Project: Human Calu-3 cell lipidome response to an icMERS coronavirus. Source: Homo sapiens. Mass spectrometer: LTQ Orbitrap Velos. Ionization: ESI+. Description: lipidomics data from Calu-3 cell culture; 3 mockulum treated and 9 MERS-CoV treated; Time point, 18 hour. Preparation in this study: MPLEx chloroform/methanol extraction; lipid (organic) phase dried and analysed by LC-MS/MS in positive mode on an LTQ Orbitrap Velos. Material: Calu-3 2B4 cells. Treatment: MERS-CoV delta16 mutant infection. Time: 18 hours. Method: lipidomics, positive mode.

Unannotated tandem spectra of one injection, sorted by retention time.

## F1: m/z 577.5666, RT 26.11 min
strong (>30%): 308.3246
medium (5-30%): 270.2949 273.3055 282.2817 291.3175 296.3379 493.1844 517.4587 519.4346 542.5163 559.5045 560.5070 561.4402 569.2631
weak (<5%): 492.2438 503.5526

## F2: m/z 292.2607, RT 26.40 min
strong (>30%): 275.2537
medium (5-30%): 95.0752 109.1236 111.1513 123.0947 125.1462 137.0191 149.1128 153.1924 165.1128 167.1690 177.1820 181.2112 189.1599 191.1967 195.2198 209.1920 223.2440 233.2769 237.2298 248.1803 249.2326 251.2550 259.2520 277.2179
weak (<5%): 108.0666 138.1113 151.1181 201.0807 211.2043

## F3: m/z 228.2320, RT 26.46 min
strong (>30%): 175.0919 193.0968 211.1336
medium (5-30%): 210.1632
weak (<5%): 88.1162 109.0668

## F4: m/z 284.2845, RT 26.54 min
strong (>30%): 249.2844 267.2784
medium (5-30%): 248.2694 266.2682
weak (<5%): 247.2523

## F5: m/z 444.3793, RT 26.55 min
strong (>30%): 176.9925 311.2945
medium (5-30%): 110.0234 120.9661 268.2450 365.3026
weak (<5%): 188.8502 195.0013

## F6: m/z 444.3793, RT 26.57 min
strong (>30%): 176.9552 311.3288 426.5011 427.4659 429.1170
medium (5-30%): 135.0284 341.1168 347.3869 359.9876 371.3376 381.4016 383.4493 388.4462 401.2620 409.4830 418.3820
weak (<5%): 226.2525 263.3177 275.1943 385.4313

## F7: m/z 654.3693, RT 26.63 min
strong (>30%): 637.3661
medium (5-30%): 510.3886 569.5873 591.4866 594.4591 596.3960
weak (<5%): 511.3646 618.6118

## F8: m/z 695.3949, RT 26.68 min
strong (>30%): 581.2780 637.3412
medium (5-30%): 106.1077 123.9872 163.8927 221.8469 223.8868 227.9448 229.0252 238.8288 262.9481 302.1919 353.1880 448.4134 502.1441 525.2103 564.9490 679.9245 695.3892

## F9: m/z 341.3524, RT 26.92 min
strong (>30%): 128.9535 324.9859 341.3528
medium (5-30%): 179.9499 186.1693 234.9167 254.7376 271.2812 273.2975 313.3286 318.8159 320.9944 325.9882

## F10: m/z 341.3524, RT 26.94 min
strong (>30%): 253.2742 271.2629 285.2937 323.3060 324.2878 325.1606
medium (5-30%): 81.0720 121.0301 123.1340 183.0576 192.9561 193.9985 197.0757 201.1308 208.2613 209.1392 220.1089 229.2372 233.0334 243.2042 256.1572 257.2787 267.1402 269.3050 281.2146 282.3091 283.2531 295.2370 296.2486 297.8075 299.2341 305.2545 306.2781 309.3690 310.2532 326.1077

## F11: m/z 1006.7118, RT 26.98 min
strong (>30%): 259.1532 273.2346 277.1915 291.2255 295.2442 351.3279 505.4727 515.4854 627.6128 641.5771 645.6219 659.6015
medium (5-30%): 241.1885 289.3117 293.2168 333.2611 347.2808 365.2869 369.3884 379.4652 405.3781 481.4622 503.4062 529.6547 535.5945 551.4254 553.5753 591.4958 623.4972 663.5978 679.5494 843.5078 917.8588 947.7242 953.8188 989.8611

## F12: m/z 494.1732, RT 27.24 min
strong (>30%): 475.4748 476.4458
medium (5-30%): 340.3970 377.2059 431.3300 436.4162 449.4340 458.3619 474.7118 477.4360 486.1668
weak (<5%): 321.8871 438.4430 446.3824 452.4991

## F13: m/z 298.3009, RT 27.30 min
strong (>30%): 263.2882 281.2835
medium (5-30%): 261.2711 280.3205

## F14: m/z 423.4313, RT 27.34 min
strong (>30%): 140.0781 405.4781
medium (5-30%): 141.0839 349.4120 406.4486

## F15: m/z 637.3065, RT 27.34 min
strong (>30%): 337.0239 353.1880 393.0866 525.1788 581.2399 637.3045
medium (5-30%): 147.1170 165.0313 241.0621 260.9927 297.1255 449.1487 469.1178
weak (<5%): 239.0462 413.0558

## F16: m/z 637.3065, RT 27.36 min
strong (>30%): 581.2694 637.3131
medium (5-30%): 353.2138 525.2192 629.0511

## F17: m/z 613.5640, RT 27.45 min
strong (>30%): 502.4304 596.5399
medium (5-30%): 355.1054 356.0862 357.1793 358.0576 474.3278 528.5646 529.3642 556.5503 570.1500 571.3558 577.4857 595.4431
weak (<5%): 283.1641 475.4717 477.9686 555.2237 597.5026

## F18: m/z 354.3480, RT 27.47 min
strong (>30%): 102.9675 175.1370 336.3181 337.2335
medium (5-30%): 123.1114 148.0932 267.0305 268.9713 280.1691 282.3362 285.0351 291.3376 292.1456 294.2039 295.2736 296.3217 318.3663 319.2446 324.3554
weak (<5%): 95.0751 208.1237 222.2312 222.9838 240.2340 266.3200 271.2469 309.2831 310.3179 345.4073

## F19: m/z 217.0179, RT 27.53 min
strong (>30%): 154.9705 156.9514 173.1041 199.0280
medium (5-30%): 87.0297 95.1048 111.0362 119.0661 129.0968 157.9576 160.9911 171.0095 175.1238 189.2315 200.1397
weak (<5%): 129.9915 135.0414

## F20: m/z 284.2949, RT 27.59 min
strong (>30%): 249.2292 267.2370
medium (5-30%): 247.2251 248.2092 266.2452

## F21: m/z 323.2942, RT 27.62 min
strong (>30%): 109.1011 113.0596 123.1169 137.1326 151.1482 277.2889 305.2829 323.2925
medium (5-30%): 95.0853 97.1009 111.1167 123.0805 127.0754 137.0963 141.0912 151.1118 155.1067 165.1275 165.1639 169.1222 179.1431 179.1801 183.1377 193.1587 193.1953 197.1537 207.1739 207.2105 211.1688 221.1900 225.1844 235.2056 239.2011 253.2161 267.2323 287.2734

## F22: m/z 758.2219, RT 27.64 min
strong (>30%): 184.0735 281.0512
medium (5-30%): 149.0449 207.0330 221.0846 225.0431 299.0622 341.0177 344.9756 355.0700 359.0291 415.0371
weak (<5%): 147.0661 326.9644

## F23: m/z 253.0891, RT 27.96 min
strong (>30%): 195.0459 211.1017 235.1811 236.2124
medium (5-30%): 59.0013 83.0210 109.1347 111.1440 129.0048 137.1044 165.1800 169.0619 175.0365 179.1534 193.0121 196.2097 207.2137 217.1655 225.2220 237.2162
weak (<5%): 81.1110 95.0398 135.0508 221.1534

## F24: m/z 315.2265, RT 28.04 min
strong (>30%): 297.3348 315.2273
medium (5-30%): 296.3315
weak (<5%): 117.0700

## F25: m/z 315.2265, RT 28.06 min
strong (>30%): 297.3188
weak (<5%): 298.2780

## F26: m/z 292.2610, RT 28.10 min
strong (>30%): 164.1428 207.0265 233.2200 246.2776 250.2475 275.2438
medium (5-30%): 68.0121 86.9835 107.0457 109.0810 123.0544 125.0488 128.8865 132.0800 141.1806 142.0984 151.1296 176.1639 177.1441 181.0914 191.2184 192.2119 194.1616 208.0569 209.0980 219.1185 227.8576 232.2857 234.1213 235.2110 236.2841 251.1856 256.2304 257.2897 265.2168 273.2736

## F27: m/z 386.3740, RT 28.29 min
strong (>30%): 368.3721 369.3824
medium (5-30%): 328.4018 341.3012 350.3914
weak (<5%): 327.3048

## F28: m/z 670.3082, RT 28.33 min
strong (>30%): 653.3660
medium (5-30%): 612.7108 639.8633 652.6708
weak (<5%): 392.3692 542.9067 569.5366 580.8978 586.0590 610.9771 659.1476

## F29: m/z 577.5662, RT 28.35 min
strong (>30%): 282.1927 296.2995 559.6007 560.4916
medium (5-30%): 270.3142 279.3057 282.8099 294.3491 407.7331 465.5192 491.9653 493.1281 499.6001 514.4455 517.5983 519.3751 522.4464 532.6268 561.5325 569.1588 570.0580
weak (<5%): 221.1581 277.3291 297.0807 425.2880 501.1161 533.7628 567.0078

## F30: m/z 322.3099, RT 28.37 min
strong (>30%): 247.2916 305.2707
medium (5-30%): 97.0934 98.0768 123.0834 125.0730 134.9983 137.0470 140.0063 151.1154 154.1021 163.1137 165.1920 168.0470 170.2201 179.1297 182.0833 193.1378 196.1742 207.0233 210.1635 211.0107 221.1539 225.2130 238.1172 239.1815 249.2254 252.2716 262.1173 265.2621 266.2558 267.1019 277.3014 287.2692 294.2088 304.3322

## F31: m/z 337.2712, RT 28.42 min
strong (>30%): 337.2719
medium (5-30%): 109.1012
weak (<5%): 95.0855 97.1012 123.1161 137.1331 151.1483 165.1653 174.9264 190.7795 263.2455 292.7155 307.2800 312.6611 312.7481

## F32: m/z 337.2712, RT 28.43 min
strong (>30%): 307.3073 319.2849
medium (5-30%): 97.0581 111.1206 123.1093 137.0698 151.1260 249.3091 264.2523 277.2723 279.3237 281.2739 283.2656 301.2217 320.2986
weak (<5%): 85.1212 182.1830 195.0611 231.2518 291.3591

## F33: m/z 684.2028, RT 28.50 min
strong (>30%): 221.0843 341.0179 355.0694 359.0285 429.0897
medium (5-30%): 147.0666 149.0449 207.0330 223.0637 225.0436 239.0950 266.9986 281.0510 285.0089 299.0617 400.9849 489.0557
weak (<5%): 161.1271 207.8907 231.8949 277.9226 297.9654 531.4058 653.2675

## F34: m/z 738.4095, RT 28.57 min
strong (>30%): 738.4081
medium (5-30%): 213.1251 548.2734
weak (<5%): 191.1429 530.2567

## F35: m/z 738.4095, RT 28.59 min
strong (>30%): 548.3157
medium (5-30%): 549.3290 720.6757
weak (<5%): 213.1850

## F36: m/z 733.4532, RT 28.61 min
strong (>30%): 184.0052 715.7674 716.5999
medium (5-30%): 185.0927 267.0650 338.8353 346.2111 385.8761 431.4297 450.2925 592.7380 593.6899 605.0928 607.7913 611.6074 621.6511 648.1249 651.2970 663.1898 671.3973 673.5768 675.4836 677.5821 688.9517 689.9747 691.0437 698.6298 704.5544
weak (<5%): 426.0071 505.9948 623.4906 670.5900 724.6637

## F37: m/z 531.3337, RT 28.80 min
strong (>30%): 471.4661 513.5696
medium (5-30%): 153.1393 191.1428 209.1548 242.9149 255.1114 261.1395 269.2699 270.0785 273.9350 348.0103 396.3236 410.4456 411.3970 412.4843 446.5457 449.1403 451.3610 457.4142 459.5453 463.8039 468.9079 469.9958 470.8483 472.2890 475.1773 486.8167 487.7127 489.0751 495.5168 496.5741 503.6621 512.2325 515.7803 522.8967

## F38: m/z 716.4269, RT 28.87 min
strong (>30%): 207.0203 410.1317 548.1043 660.3326
medium (5-30%): 183.9403 191.1181 285.0718 398.0427 508.3030 546.7211 600.2098 604.3444 658.3611 698.3599 699.4796

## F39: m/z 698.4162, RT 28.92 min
strong (>30%): 508.3356 642.4005
medium (5-30%): 221.1666 283.2840 295.0562 369.1750 452.1771 586.4402 600.5859 680.2379 681.2612
weak (<5%): 613.0165 663.6292

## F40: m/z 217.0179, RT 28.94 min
strong (>30%): 155.0448 157.0948 173.1187 199.0460
medium (5-30%): 105.1011 111.1384 128.9917 129.9976 175.1503 189.1973 201.1535
weak (<5%): 148.9293 156.1252
